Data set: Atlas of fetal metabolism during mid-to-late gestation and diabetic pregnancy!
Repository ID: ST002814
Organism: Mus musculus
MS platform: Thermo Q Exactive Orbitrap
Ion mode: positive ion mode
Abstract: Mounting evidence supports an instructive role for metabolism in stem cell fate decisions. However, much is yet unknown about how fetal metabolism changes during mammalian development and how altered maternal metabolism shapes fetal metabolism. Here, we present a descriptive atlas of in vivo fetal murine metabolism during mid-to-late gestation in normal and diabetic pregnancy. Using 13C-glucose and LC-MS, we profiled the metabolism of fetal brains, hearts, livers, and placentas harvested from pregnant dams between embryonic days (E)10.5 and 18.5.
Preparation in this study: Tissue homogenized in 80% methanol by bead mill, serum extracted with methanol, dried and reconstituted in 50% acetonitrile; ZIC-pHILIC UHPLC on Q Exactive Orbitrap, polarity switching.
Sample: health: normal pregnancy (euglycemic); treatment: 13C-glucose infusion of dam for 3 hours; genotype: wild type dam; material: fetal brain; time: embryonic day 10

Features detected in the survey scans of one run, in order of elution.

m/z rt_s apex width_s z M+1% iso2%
164.1069 1384 1.1e4 21 - - -
250.1910 1384 8.0e3 24 - - -
166.1225 1384 6.8e3 24 - - -
220.1327 1387 1.0e5 21 1 15 -
202.1224 1387 8.4e4 21 - - -
212.1739 1387 4.4e4 62 - - -
195.1854 1387 2.6e4 17 - - -
181.1696 1387 2.5e4 17 - - -
139.1228 1387 1.6e4 21 - - -
313.3204 1387 9.2e3 21 - - -
125.1073 1387 8.2e3 21 - - -
150.0912 1387 8.1e3 28 - - -
204.1381 1387 7.2e3 21 - - -
158.0962 1391 5.6e4 17 - - -
226.1588 1391 1.7e4 14 - - -
195.1128 1391 1.3e4 24 - - -
219.1487 1391 1.2e4 57 - - -
614.5704 1391 9.4e3 43 - - -
147.0762 1391 7.3e3 165 - - -
122.0601 1394 7.9e4 24 - - -
218.2110 1394 7.7e4 21 1 13 -
144.0806 1394 3.4e4 21 - - -
138.0660 1394 2.1e4 46 - - -
234.0906 1394 5.7e3 119 - - -
586.5389 1394 4.7e3 18 - - -
212.0627 1398 3.1e4 21 - - -
184.1693 1398 1.8e4 35 - - -
198.0550 1398 8.8e3 14 - - -
171.0885 1398 5.9e3 43 - - -
147.0551 1401 5.4e3 18 - - -
104.0990 1401 5.0e3 43 - - -
136.1119 1405 1.4e4 35 - - -
196.1176 1405 4.0e3 151 - - -
123.1168 1405 3.7e3 15 - - -
179.1064 1405 3.4e3 72 - - -
391.9595 1409 1.6e4 211 - - -
208.9342 1409 7.5e3 90 - - -
298.3460 1409 5.5e3 40 - - -
258.2784 1409 3.5e3 18 - - -
308.0902 1412 7.4e3 72 - - -
270.3146 1412 7.3e3 40 - - -
151.0322 1412 5.5e3 15 - - -
300.9275 1412 5.0e3 222 - - -
193.1695 1412 4.3e3 22 - - -
213.1954 1412 4.2e3 40 - - -
214.2524 1416 1.7e4 61 - - -
198.0078 1420 3.7e3 61 - - -
280.1535 1420 3.4e3 18 - - -
242.2835 1423 2.1e4 54 1 19 -
180.9813 1423 1.2e4 183 - - -
210.0280 1427 6.9e3 230 - - -
202.9632 1427 5.1e3 108 - - -
347.1953 1427 3.6e3 51 - - -
295.9719 1431 6.7e3 212 - - -
462.1449 1431 3.5e3 83 - - -
169.0016 1438 7.4e3 155 - - -
194.1537 1438 5.1e3 51 - - -
178.9859 1441 2.8e4 190 - - -
181.9968 1441 6.5e3 187 - - -
495.9330 1441 4.0e3 36 - - -
371.0283 1441 3.4e3 40 - - -
193.0016 1445 5.0e4 184 1 7 40
171.0522 1445 7.2e3 47 - - -
244.2627 1445 5.3e3 39 - - -
215.2112 1445 3.7e3 29 - - -
167.1469 1445 3.7e3 87 - - -
216.9790 1445 3.0e3 36 - - -
196.0126 1456 9.2e3 190 - - -
212.0243 1456 3.6e3 36 - - -
241.2159 1459 3.8e3 44 - - -
164.1280 1463 4.1e3 83 - - -
209.0599 1463 3.8e3 40 - - -
468.3878 1463 3.5e3 36 - - -
361.1746 1463 3.4e3 47 - - -
143.0701 1463 3.1e3 15 - - -
269.2104 1463 2.8e3 22 - - -
207.0173 1467 6.4e3 191 - - -
327.0769 1467 6.0e3 158 - - -
344.0335 1467 3.4e3 43 - - -
538.0108 1467 3.3e3 33 - - -
226.1220 1470 5.3e3 36 - - -
190.1436 1470 3.3e3 36 - - -
333.1880 1470 3.1e3 29 - - -
171.1200 1477 5.6e3 58 - - -
260.1486 1477 3.2e3 43 - - -
171.1376 1481 1.8e4 164 - - -
258.2785 1481 5.5e3 76 - - -
149.0596 1481 4.0e3 93 - - -
452.3933 1481 3.8e3 133 - - -
123.1168 1481 3.7e3 97 - - -
171.1195 1488 6.3e3 86 - - -
194.1289 1488 3.8e3 61 - - -
201.1482 1488 3.8e3 75 - - -
212.1639 1488 3.3e3 33 - - -
319.1655 1495 4.3e3 112 - - -
225.1840 1495 4.3e3 69 - - -
159.0649 1495 4.0e3 40 - - -
145.9853 1495 3.7e3 33 - - -
380.3359 1495 3.5e3 76 - - -
215.1385 1495 3.5e3 25 - - -
